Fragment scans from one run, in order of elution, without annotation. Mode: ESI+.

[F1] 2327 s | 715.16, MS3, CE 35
mass: 507.803 557.497 580.381 581.692 593.104 621.146 630.071 631.416 656.909 664.955 665.983 705.958 706.562
RA: 10 5 6 6 3 32 100 9 4 4 9 31 6

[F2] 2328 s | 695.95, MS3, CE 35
mass: 244.995 507.839 565.518 574.068 580.525 616.602 621.170 630.194 639.514 647.429 674.366 678.910 687.439 688.133
RA: 5 4 19 100 10 4 19 48 4 11 7 3 19 6

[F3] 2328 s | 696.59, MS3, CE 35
mass: 217.224 245.035 471.224 499.349 508.055 565.649 570.374 574.103 580.516 581.281 581.892 615.938 620.858 621.542 629.965 630.629 647.611 648.299 674.407 675.349 687.522
RA: 3 4 4 4 11 16 8 100 15 8 3 6 8 8 67 9 6 4 10 3 41

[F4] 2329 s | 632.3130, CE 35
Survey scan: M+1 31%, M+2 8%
mass: 197.105 225.033 241.131 243.131 259.067 261.200 354.214 372.122 390.146 455.133 465.145 483.162 501.271 550.268 568.112 578.225 586.317 596.308 614.256
RA: 4 11 15 12 35 9 24 37 20 6 12 100 73 4 8 5 6 38 89

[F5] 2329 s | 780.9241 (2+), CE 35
mass: 574.093 580.553 630.059 665.446 674.489 687.602 696.137 705.974 715.116 731.642 763.511 772.411 821.577 1014.578 1129.638 1146.659 1147.681
RA: 13 4 20 6 4 26 100 7 33 6 3 7 4 3 4 16 5

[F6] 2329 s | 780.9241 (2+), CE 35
mass: 574.085 580.627 621.138 630.177 665.455 666.063 687.659 696.162 697.138 706.239 714.921 715.599 731.691 772.649 821.490 1014.606 1129.562 1146.633 1147.638
RA: 11 5 4 18 7 3 25 100 5 6 25 18 4 12 4 3 4 14 7

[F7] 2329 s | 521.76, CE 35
mass: 171.039 217.128 245.140 261.126 270.111 317.734 373.807 391.411 392.395 393.704 408.286 409.445 439.857 448.394 455.443 456.398 466.258 467.143 468.415 469.375 470.682 474.514 477.569 480.386 488.190 488.890 503.356 505.262 512.686 513.466
RA: 14 8 4 26 3 8 4 100 11 3 26 6 18 4 62 7 17 15 3 3 3 3 4 4 15 7 13 5 29 16

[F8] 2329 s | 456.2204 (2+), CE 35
mass: 233.241 242.984 261.100 326.239 340.004 407.351 447.217 459.077 487.081 554.450 650.622 651.420 712.193
RA: 3 4 12 44 5 84 100 6 84 5 6 47 3

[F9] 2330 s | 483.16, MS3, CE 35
mass: 224.954 241.078 259.035 326.252 354.220 437.122 438.196 455.075 465.138
RA: 7 43 100 3 20 7 4 7 44

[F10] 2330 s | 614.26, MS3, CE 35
mass: 240.989 243.055 259.161 260.910 354.202 372.178 422.133 455.297 465.047 467.401 482.625 483.253 550.517 568.107 578.227 586.428 596.153
RA: 5 7 14 3 20 16 6 4 7 11 5 100 6 17 14 14 72

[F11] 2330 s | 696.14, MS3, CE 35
mass: 245.155 360.136 508.080 565.382 570.371 574.063 580.584 581.441 630.086 638.956 647.490 674.445 687.595
RA: 6 4 5 11 8 100 8 4 60 4 5 5 36

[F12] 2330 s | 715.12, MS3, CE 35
mass: 499.077 508.059 524.656 580.702 593.053 615.916 621.069 630.109 631.077 641.425 689.598 701.449 706.074
RA: 4 9 3 7 4 5 39 100 13 10 3 7 70

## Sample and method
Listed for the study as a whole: food metagenome, blank sample
Acquired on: LTQ-FT (Thermo Fisher Scientific)
This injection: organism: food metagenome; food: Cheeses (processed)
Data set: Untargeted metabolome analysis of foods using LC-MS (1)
